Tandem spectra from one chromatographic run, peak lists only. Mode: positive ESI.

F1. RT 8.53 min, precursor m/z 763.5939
mz,intensity
748.5623,80
747.5659,141
746.5866,82
745.5848,132
678.4849,42
677.4811,56
604.4859,59
603.4890,180
602.4896,452
601.4871,999
509.2967,45
435.2995,60
434.2984,142
433.2981,435
281.1053,42
270.9948,46
267.0913,52
256.9762,54
254.9977,86
247.0134,155
240.9824,125
232.9975,65
231.0159,58
229.0016,269
224.9886,37
216.9985,47
214.9859,203
213.0060,343
210.9914,93
198.9934,91
198.0120,49
197.0114,262
196.9754,94
194.9959,171
180.9811,78
179.0010,119

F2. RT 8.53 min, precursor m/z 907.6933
mz,intensity
748.5639,113
747.5801,96
746.5828,88
745.5901,79
603.4820,136
602.4919,369
601.4854,999
577.3934,69
476.3996,89
475.4014,73
434.2999,226
433.2985,539
308.2258,70
308.2042,86
307.2079,122
299.0730,75
267.0822,79
259.0131,74
256.9778,77
247.0078,114
240.9887,139
232.9928,112
231.0034,83
229.9987,98
229.0011,458
214.9857,108
214.0092,86
213.0060,312
210.9911,145
198.9881,137
198.0150,66
197.0114,400
196.9734,116
194.9986,238
179.0034,193
171.0149,61

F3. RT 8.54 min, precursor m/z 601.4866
mz,intensity
601.4869,999
351.1861,18
281.1064,65
267.0903,28
248.0113,40
247.0130,154
233.9966,20
232.9943,96
231.0164,65
230.9973,62
230.0025,65
229.0018,395
217.0021,83
215.9879,42
214.9864,209
214.0058,77
213.0068,453
211.9921,21
210.9917,92
200.9924,24
199.9899,49
198.9917,210
198.0122,49
197.0116,411
196.9780,107
195.9972,41
194.9960,238
182.9950,75
180.9796,110
180.0001,26
179.0014,110
171.0117,21
169.0343,31
165.9846,22
164.9871,41
162.9713,20

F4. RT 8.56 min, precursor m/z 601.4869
mz,intensity
601.4868,999
301.0940,11
283.0832,11
281.1075,38
267.0916,21
249.0074,13
248.0133,13
247.0121,90
234.9937,12
232.9967,68
231.0172,63
230.9895,19
230.0012,45
229.0018,233
216.9994,36
215.9833,26
214.9854,145
214.0069,56
213.0073,266
211.9905,17
210.9914,58
200.9886,15
199.9903,38
198.9917,157
198.0125,42
197.0114,229
196.9766,80
195.9985,15
194.9961,136
182.9959,29
180.9800,66
180.0012,20
179.0022,52
169.0355,19
164.9872,33
151.0240,26

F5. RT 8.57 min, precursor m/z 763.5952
mz,intensity
748.5647,69
747.5591,115
746.5947,103
745.5818,150
678.4890,54
677.4897,69
603.4883,243
602.4882,490
601.4856,999
435.3009,73
434.3026,124
433.2992,427
270.9939,60
267.0904,59
258.9920,53
256.9799,51
254.9994,125
247.0112,153
240.9848,178
232.9976,78
230.0031,66
229.0022,371
217.0021,84
214.9853,210
214.0060,56
213.0066,324
210.9939,98
198.9904,174
197.0119,378
196.9760,122
195.9962,52
194.9977,183
182.9941,44
180.9791,96
179.0022,166
164.9861,65

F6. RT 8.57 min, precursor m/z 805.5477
mz,intensity
805.5497,999
769.6850,221
747.5775,175
745.5753,164
739.4502,224
738.4532,210
737.4645,371
677.4722,172
571.2700,153
569.2675,227
555.2579,175
401.0477,197
389.0614,177
388.0580,169
387.0601,221
385.0420,420
334.9588,306
330.9586,284
318.9492,191
316.9789,388
316.9436,270
314.9666,527
304.9614,227
303.9629,243
302.9631,792
300.9516,663
298.9723,374
284.9536,177
268.9794,158
254.9998,268
229.0007,418
214.9839,166
213.0056,437
198.9743,150
197.0124,300
194.9935,284

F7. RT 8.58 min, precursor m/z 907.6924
mz,intensity
748.5798,96
747.5696,85
746.5829,138
745.5911,127
603.5011,226
602.4884,469
601.4857,999
476.3935,129
475.4005,190
435.2954,129
434.2999,347
433.2991,902
409.1680,77
339.0931,89
307.2101,182
274.9901,89
268.0903,71
267.0920,103
256.9808,134
254.9992,264
247.0081,84
242.9977,69
240.9805,206
233.0014,99
229.0016,478
215.9851,93
214.9935,80
213.0070,388
198.9915,292
198.0136,85
197.0122,418
195.9975,89
194.9942,186
180.9778,107
179.0023,86
165.1297,82

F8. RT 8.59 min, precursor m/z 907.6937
mz,intensity
746.5825,129
745.5632,95
604.4795,98
603.4912,220
602.4929,634
601.4866,999
475.3992,138
435.2970,135
434.3009,154
433.3017,459
307.2149,135
281.1020,206
274.9925,134
268.0862,100
267.0910,196
256.9861,88
254.9985,150
247.0179,167
240.0010,88
238.9700,109
232.9990,105
231.0173,90
230.9978,85
230.0022,153
229.0049,412
224.9890,183
214.9854,224
213.0061,362
210.9926,273
198.9890,200
197.0116,517
196.9739,109
194.9955,459
179.0006,212
164.9865,108
147.1174,121

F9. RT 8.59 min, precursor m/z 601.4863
mz,intensity
601.4867,999
351.1849,13
297.0989,14
283.0887,15
281.1042,32
267.0897,27
249.0039,17
248.0105,27
247.0114,140
233.9959,14
232.9987,60
232.0139,17
231.0127,67
230.0031,40
229.0017,329
217.0012,40
215.9858,31
214.9858,165
214.0062,37
213.0065,300
211.9913,19
210.9910,72
199.9916,28
198.9914,144
198.0111,54
197.0115,260
196.9750,76
194.9961,172
182.9953,29
180.9804,92
180.0025,18
179.0013,83
178.9652,13
169.0353,32
164.9855,45
151.0229,12

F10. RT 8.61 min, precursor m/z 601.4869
mz,intensity
601.4869,999
449.2933,12
283.0876,13
281.1060,44
267.0866,20
249.0038,11
248.0123,20
247.0124,123
233.9977,18
232.9966,94
231.0152,59
230.0025,46
229.0013,289
217.0010,48
215.9871,35
214.9863,177
214.0064,44
213.0070,287
210.9919,67
200.9865,17
199.9904,13
198.9914,194
198.0120,54
197.9762,19
197.0114,329
196.9764,79
195.9957,22
194.9960,139
182.9971,45
181.9821,12
180.9800,97
179.9995,25
179.0017,77
169.0348,17
164.9837,61
151.0242,13

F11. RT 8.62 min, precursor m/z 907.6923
mz,intensity
748.5658,109
745.5853,151
677.4835,108
603.4879,265
602.4808,255
601.4859,999
580.3835,93
475.4082,132
435.2963,157
434.2995,569
433.2976,726
327.0846,124
325.0772,96
307.2128,231
283.0786,146
281.1061,129
265.0711,111
257.0169,130
256.9784,143
255.0032,204
254.9652,181
248.0100,100
247.0083,220
241.9786,180
240.9868,260
232.9975,96
230.9985,141
229.0015,408
214.9850,217
213.0066,340
199.0107,95
198.9893,249
197.0092,228
196.9779,288
194.9901,124
179.0056,100

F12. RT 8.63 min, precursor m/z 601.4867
mz,intensity
601.4871,999
283.0889,14
282.1084,11
281.1061,42
267.0916,35
249.0094,18
248.0132,22
247.0136,120
234.0009,13
232.9972,73
232.0150,12
231.0110,28
230.0025,43
229.0024,275
216.9997,40
215.9870,34
214.9873,145
214.0062,47
213.0067,263
210.9921,72
200.9904,17
199.9903,21
198.9918,159
198.0126,37
197.9760,19
197.0114,260
196.9762,63
195.9954,24
194.9955,113
182.9967,46
180.9810,75
180.0005,13
179.0015,74
169.0369,20
164.9857,33
151.0238,19

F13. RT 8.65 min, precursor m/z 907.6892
mz,intensity
873.6609,125
745.5776,202
604.4842,138
603.4886,204
602.4872,501
601.4849,999
475.3934,294
434.2949,329
433.3011,747
307.2162,134
270.9952,121
267.0931,182
258.9957,198
255.0038,116
247.0154,209
243.0005,130
240.9820,191
239.0059,138
238.9692,222
233.0016,255
231.0014,110
229.0006,521
217.0095,162
214.9880,441
213.0052,455
211.9886,114
210.9893,202
199.0204,108
198.9915,430
197.0100,665
196.9795,132
194.9971,217
182.9997,198
180.9776,152
179.0021,178
164.9871,171

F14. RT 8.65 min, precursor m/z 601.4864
mz,intensity
601.4870,999
435.2747,19
283.0821,17
281.1068,44
267.0915,42
249.0078,26
248.0119,31
247.0112,167
232.9954,69
231.0156,65
230.0025,51
229.0014,341
217.0005,78
215.9865,30
214.9861,193
214.0079,75
213.0069,408
211.9911,16
210.9909,91
200.9877,18
199.9891,35
198.9918,180
198.0122,59
197.0116,324
196.9751,83
195.9966,41
194.9963,191
183.9969,15
182.9950,48
181.9803,15
180.9807,90
180.0023,26
179.0004,89
169.0380,18
164.9853,77
151.0228,23

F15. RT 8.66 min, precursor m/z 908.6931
mz,intensity
804.5772,87
748.5654,91
747.5663,131
603.5009,114
602.4897,576
601.4895,999
476.4089,125
475.3893,115
435.2986,163
434.3042,423
433.2984,668
325.0619,92
307.2156,166
281.1065,92
274.9900,153
267.0889,318
258.9944,118
256.9759,125
254.9994,210
247.0126,436
240.9863,240
239.0099,87
232.9956,287
231.0014,89
229.0038,414
224.9933,114
215.9880,99
214.9868,378
214.0116,131
213.0071,528
210.9940,88
198.9923,329
197.0106,400
194.9931,248
180.9785,153
155.0179,108

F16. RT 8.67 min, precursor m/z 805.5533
mz,intensity
805.5527,999
803.5684,101
769.6786,160
745.5970,183
739.4578,114
738.4582,261
737.4462,467
724.4356,108
723.4340,127
677.4777,214
569.2565,210
401.0844,100
387.0647,211
385.0471,114
318.9819,121
318.9598,100
316.9807,198
316.9455,261
315.9645,143
314.9650,411
303.9713,120
302.9663,435
301.9493,147
300.9498,318
298.9330,97
284.9545,153
254.9995,275
247.0095,130
240.9715,108
230.0100,93
228.9998,270
214.9872,181
213.0009,291
197.0089,211
194.9963,141
178.9973,150

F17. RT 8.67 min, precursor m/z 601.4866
mz,intensity
601.4865,999
297.1013,15
283.0868,18
281.1057,40
267.0920,43
249.0089,21
248.0170,21
247.0124,141
232.9969,83
231.0150,45
230.0017,50
229.0020,272
217.0004,45
215.9856,24
214.9857,164
214.0058,41
213.0061,275
211.9894,19
210.9907,73
200.9797,13
199.9907,40
198.9920,155
198.0113,46
197.0117,275
196.9756,70
195.9943,20
194.9955,134
182.9954,33
181.9825,19
180.9803,61
180.0022,19
179.0009,75
171.0116,14
169.0368,29
164.9854,52
151.0222,11

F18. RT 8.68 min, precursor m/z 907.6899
mz,intensity
747.5829,99
746.5891,126
745.5892,255
678.4874,106
603.4860,285
602.4870,740
601.4846,999
475.3996,158
436.3016,186
435.2984,303
434.2958,407
433.2967,904
307.2134,162
281.1060,225
270.9958,108
256.9789,311
256.0056,123
254.9985,298
247.0114,307
240.9823,221
230.0038,147
229.0019,698
224.9939,99
214.9857,368
213.0081,638
212.9708,119
210.9879,140
200.9917,104
198.9920,229
198.9720,113
197.0118,588
196.9754,104
194.9965,327
180.9791,242
178.9987,136
171.0161,115

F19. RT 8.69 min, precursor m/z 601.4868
mz,intensity
601.4865,999
282.1064,16
281.1064,57
267.0903,33
249.0098,15
248.0143,20
247.0133,144
233.9955,13
232.9973,83
232.0165,13
231.0156,52
230.0003,57
229.0014,267
216.9999,43
215.9860,30
214.9859,198
214.0070,47
213.0075,270
211.9920,16
210.9913,77
200.9843,15
199.9929,31
198.9907,139
198.0103,49
197.0112,220
196.9766,80
195.9961,36
194.9957,148
182.9966,39
180.9801,95
180.0006,20
179.0010,58
178.9628,15
169.0364,26
164.9850,32
137.0082,13

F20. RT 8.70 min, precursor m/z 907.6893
mz,intensity
873.6523,99
746.5858,132
745.5813,175
603.4766,142
602.4944,534
601.4858,999
579.3766,107
475.3911,126
435.2945,93
434.3008,216
433.2987,757
325.0805,86
307.2227,147
283.0841,169
281.1023,93
274.9795,84
258.9904,89
257.0117,117
256.9763,145
254.9945,179
247.0110,198
242.9825,116
240.9801,222
239.0055,106
232.9951,116
231.0143,215
230.0033,122
229.0005,599
216.9977,129
214.9852,366
213.0015,343
210.9896,93
198.9924,292
197.0101,511
194.9970,222
178.9990,109

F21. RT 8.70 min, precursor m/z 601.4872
mz,intensity
601.4872,999
297.1035,19
283.0864,14
281.1064,47
267.0911,34
249.0065,15
248.0148,38
247.0131,150
232.9971,122
231.0146,68
230.0004,73
229.0016,339
218.0008,15
216.9981,59
215.9880,32
214.9862,206
214.0068,85
213.0064,364
211.9919,28
210.9909,99
200.9905,28
199.9895,29
198.9913,182
198.0108,66
197.9759,15
197.0112,362
196.9769,83
195.9950,32
194.9959,180
182.9955,50
180.9804,113
179.0018,122
171.0147,15
169.0369,20
164.9847,54
151.0243,16

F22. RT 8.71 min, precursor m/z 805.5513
mz,intensity
805.5514,999
770.7012,76
769.6739,212
745.5862,75
739.4686,150
738.4501,233
737.4572,290
723.4311,81
569.2617,136
555.2436,75
486.1779,80
401.0718,81
335.9503,82
318.9493,95
317.9481,83
316.9775,232
314.9662,189
303.9602,130
302.9668,301
301.9460,124
300.9516,303
298.9387,122
285.9570,101
284.9587,128
270.9954,93
257.0136,82
255.0025,127
247.0123,117
229.0048,167
213.0070,236
210.9863,91
199.0135,75
198.9887,79
197.0138,134
195.0005,84
180.9780,76

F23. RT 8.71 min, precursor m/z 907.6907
mz,intensity
889.6707,89
747.5834,166
746.6002,116
746.5616,141
745.5707,135
603.4901,237
602.4870,624
601.4865,999
475.4005,133
435.2995,150
434.2984,269
433.2983,687
325.0861,141
308.2131,93
281.0961,106
274.9848,147
270.9955,154
257.0066,84
256.9809,163
254.9957,133
242.9805,139
240.9793,177
230.0026,128
229.0001,413
214.9848,195
213.0068,413
210.9901,130
198.9932,220
198.0148,142
197.0113,556
196.9717,108
194.9987,174
180.9819,263
179.0043,133
171.0118,84
164.9863,138

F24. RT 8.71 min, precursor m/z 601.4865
mz,intensity
601.4860,999
283.0873,18
281.1043,47
267.0892,20
249.0014,15
248.0106,25
247.0120,118
232.9963,93
231.0144,74
230.0020,50
229.0024,284
217.0015,59
215.9860,30
214.9865,163
214.0049,45
213.0072,328
210.9915,86
200.9915,16
199.9923,43
198.9924,188
198.0106,41
197.9765,17
197.0117,285
196.9770,86
195.9965,26
194.9959,153
182.9953,55
181.9790,17
180.9808,91
180.0000,15
179.0021,66
178.9638,14
176.9848,13
169.0357,27
164.9829,38
151.0246,17

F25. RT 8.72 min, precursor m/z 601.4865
mz,intensity
601.4863,999
282.1030,13
281.1057,46
267.0911,35
248.9966,22
248.0126,24
247.0123,135
233.9966,17
232.9958,90
232.0162,14
231.0125,39
230.0020,64
229.0012,278
217.0009,60
215.9853,24
214.9866,168
214.0078,52
213.0067,285
211.9903,15
210.9898,72
200.9873,17
199.9907,25
198.9916,162
198.0106,42
197.9777,14
197.0113,275
196.9762,82
195.9963,29
194.9959,151
182.9946,36
180.9811,92
180.0020,16
179.0004,64
169.0335,23
164.9855,36
151.0237,15

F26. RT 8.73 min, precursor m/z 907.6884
mz,intensity
889.6644,71
804.5566,83
803.5679,61
747.5765,183
746.5792,161
745.5944,184
677.4852,91
604.4862,72
603.4942,170
602.4909,659
601.4869,999
475.4026,219
435.3000,231
434.2984,328
433.2997,785
339.0830,66
309.2065,66
308.2137,66
307.2078,178
267.0898,106
258.9959,68
248.0128,64
247.0135,66
240.9845,192
232.9996,110
229.0022,320
215.0132,71
214.9782,88
213.0080,225
197.0114,283
196.9751,91
194.9986,158
180.9791,103
180.0007,66
178.9998,81
171.0145,92

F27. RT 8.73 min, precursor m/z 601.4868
mz,intensity
601.4869,999
297.1002,12
282.1076,21
281.1046,39
267.0880,24
249.0122,19
248.0110,35
247.0126,142
233.9988,16
232.9977,100
231.0177,59
230.0034,61
229.0013,293
217.9971,12
217.0004,62
215.9851,28
214.9871,201
214.0072,48
213.0061,359
210.9915,89
200.9890,20
199.9928,33
198.9913,200
198.0117,58
197.9811,15
197.0118,305
196.9762,84
195.9980,42
194.9957,145
182.9951,34
181.9804,18
180.9805,93
180.0013,20
179.0006,99
169.0330,23
164.9839,54

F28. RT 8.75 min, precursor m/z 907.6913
mz,intensity
747.5775,136
746.5944,68
745.5886,150
604.4973,74
603.4855,98
602.4806,316
601.4857,999
475.3983,159
434.3079,206
433.2994,550
307.2151,164
281.1058,122
274.9894,71
268.0948,82
267.0901,108
256.9819,98
254.9979,139
247.0140,121
242.9871,73
240.9815,157
238.9680,76
232.9953,85
231.0123,116
229.9986,109
229.0012,434
214.9835,157
214.0103,150
213.0056,484
210.9927,80
198.9905,186
198.0131,94
197.0122,281
194.9968,262
180.9841,103
178.9998,121
171.0164,66

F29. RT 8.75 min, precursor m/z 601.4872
mz,intensity
601.4859,999
449.2986,13
297.1000,11
281.1071,38
267.0896,22
249.0054,15
248.0141,21
247.0124,135
232.9957,89
231.0112,33
230.0032,48
229.0014,249
216.9982,46
215.9868,20
214.9869,159
214.0073,32
213.0068,250
211.9904,14
210.9905,74
201.0035,15
199.9895,22
198.9913,139
198.0111,27
197.0115,265
196.9765,91
195.9952,18
194.9966,147
182.9954,41
181.9803,12
180.9810,70
180.0016,12
179.0007,68
176.9845,19
169.0351,23
164.9852,36
151.0232,13

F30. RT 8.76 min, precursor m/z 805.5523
mz,intensity
805.5493,999
769.6691,247
746.5757,91
745.5867,79
740.4465,86
739.4512,79
738.4514,169
737.4542,266
723.4406,100
569.2718,170
471.1583,85
449.2953,91
387.0589,209
385.0483,156
334.9590,103
318.9810,80
318.9523,87
317.9818,74
316.9794,146
316.9460,239
315.9690,77
314.9655,250
303.9716,121
302.9677,242
300.9482,238
298.9356,93
284.9536,102
271.0002,116
257.0132,83
247.0149,130
239.0006,72
229.0029,188
214.9872,169
213.0061,197
197.0140,78
194.9938,96

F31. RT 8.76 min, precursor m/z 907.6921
mz,intensity
874.6325,88
749.5556,91
747.5884,112
746.5920,134
745.5872,174
603.4855,155
602.4919,440
601.4841,999
577.3899,81
476.4038,89
475.4091,130
435.2822,114
434.3032,177
433.3009,673
410.1642,77
307.2098,201
281.1075,147
268.0851,71
267.0917,106
258.9952,81
255.0011,166
247.0127,74
241.9827,76
240.9860,86
232.9868,83
229.0032,354
224.9925,96
223.1182,125
214.9927,179
213.0059,469
210.9880,170
198.9938,242
197.0103,293
196.9708,119
180.9827,114
178.9984,137

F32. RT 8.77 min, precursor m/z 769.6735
mz,intensity
769.6751,999
604.4830,21
603.4888,28
435.2846,11
281.1060,17
249.0014,12
248.0128,25
247.0108,95
237.0426,10
232.9980,66
232.0157,12
231.0138,41
230.0018,50
229.0023,228
216.9997,40
215.9857,27
214.9877,120
214.0073,41
213.0066,198
211.9921,13
210.9914,62
200.9960,19
199.9921,22
198.9899,127
198.0128,34
197.0123,214
196.9759,53
195.9951,20
194.9961,127
182.9953,36
181.9815,17
180.9792,53
180.0000,13
179.0012,87
169.0338,15
164.9854,33

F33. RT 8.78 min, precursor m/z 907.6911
mz,intensity
890.6818,128
746.5922,130
745.5837,361
602.4908,535
601.4861,999
475.3954,128
435.3003,252
434.2948,272
433.3011,987
307.2135,167
274.9917,254
267.0904,196
258.9963,275
256.9745,161
256.0072,134
254.9923,159
254.9655,161
247.0121,305
242.9849,130
240.9865,328
230.0008,149
229.0004,706
224.9874,169
214.9853,330
214.0096,136
213.0053,735
210.9929,223
200.9873,136
198.9908,153
197.0118,782
194.9950,485
182.9955,169
180.9807,250
178.9982,328
171.0188,270
164.9852,149

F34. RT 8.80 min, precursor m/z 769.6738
mz,intensity
769.6743,999
604.4818,20
603.4918,21
449.2932,11
435.2922,14
281.1049,12
267.0921,13
249.0089,18
248.0121,19
247.0123,76
232.9972,58
231.0031,35
230.0031,31
229.0018,229
217.0006,28
215.9856,22
214.9867,146
214.0065,35
213.0067,195
211.9913,13
210.9906,62
200.9890,15
199.9911,19
198.9920,100
198.0127,37
197.0111,205
196.9760,59
195.9969,27
194.9962,108
182.9970,22
181.9810,11
180.9801,62
180.0031,13
179.0011,53
169.0352,13
164.9838,27

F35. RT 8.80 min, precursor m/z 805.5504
mz,intensity
805.5511,753
769.6716,447
745.5878,147
738.4569,337
737.4556,410
677.4986,147
388.0613,180
387.0594,447
385.0471,217
335.9627,176
334.9556,360
330.9651,292
318.9713,180
317.9741,161
317.9441,153
316.9839,587
316.9473,677
315.9681,182
314.9666,372
303.9726,201
302.9587,391
301.9539,292
300.9525,999
284.9530,314
270.9933,333
254.9979,217
248.0146,147
232.9963,215
229.0025,294
214.9874,180
213.0049,308
198.9917,149
197.0116,387
194.9956,211
180.9800,201
179.0009,178

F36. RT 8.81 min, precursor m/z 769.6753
mz,intensity
769.6750,999
604.4900,23
603.4917,20
449.2962,10
436.2969,12
435.2786,12
281.1049,20
267.0881,14
248.9922,11
248.0127,15
247.0121,92
233.9969,13
232.9978,67
231.0163,48
230.0013,37
229.0017,248
216.9982,37
215.9857,20
214.9865,139
214.0066,60
213.0063,241
210.9908,83
200.9875,13
199.9886,13
198.9915,132
198.0127,37
197.0114,210
196.9772,56
195.9982,18
194.9970,108
182.9953,32
181.9828,15
180.9817,51
180.0013,12
179.0008,79
164.9846,30

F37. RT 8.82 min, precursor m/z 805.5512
mz,intensity
805.5475,999
769.6740,518
745.5911,149
739.4468,160
738.4540,287
737.4489,495
677.4777,123
570.2702,235
569.2701,242
555.2473,180
485.1673,299
401.0757,219
387.0551,237
334.9823,125
334.9566,168
330.9607,260
317.9771,152
317.9451,205
316.9769,473
316.9434,319
315.9610,125
314.9667,461
304.9594,131
303.9605,217
302.9631,461
300.9514,551
298.9365,199
284.9554,221
255.0022,188
254.9572,137
229.0009,348
214.9825,162
213.0083,219
198.9877,248
197.0132,164
194.9949,418

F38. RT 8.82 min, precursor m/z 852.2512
mz,intensity
850.0377,91
809.0109,92
808.0030,769
675.9808,103
503.1093,104
446.1218,158
445.1200,310
430.0936,119
429.0928,262
373.1005,237
372.1012,341
371.1009,999
361.0293,96
360.0254,156
359.0320,256
357.0747,115
356.0693,320
355.0697,672
303.0192,94
301.0614,122
300.0634,115
299.0628,845
297.0836,227
286.9969,93
286.0125,204
285.0114,439
283.0331,120
266.9987,125
245.9373,122
227.0437,144
227.0244,72
226.0450,180
225.0432,471
223.0647,378
167.0562,199
149.0466,99

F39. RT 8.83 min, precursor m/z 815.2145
mz,intensity
813.6108,126
812.6061,244
811.6016,189
771.6761,150
770.6765,232
504.1012,67
503.1072,85
429.0888,101
418.9959,77
415.0327,145
373.0730,77
360.0286,116
359.0264,131
357.0692,155
356.0700,287
355.0697,999
344.9764,84
339.0997,62
301.0586,105
300.0623,180
299.0620,655
270.9935,98
257.0043,87
254.9979,241
240.0932,127
239.0946,429
228.9999,173
225.0426,195
214.0108,64
213.0073,90
198.0072,58
197.0107,73
196.9956,59
194.9964,134
167.0547,226
91.0560,94

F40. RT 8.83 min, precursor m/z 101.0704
mz,intensity
101.0714,999
83.0858,80

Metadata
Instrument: maXis 4G
Sample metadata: run type: blank
Project: AMG Bloom Attack
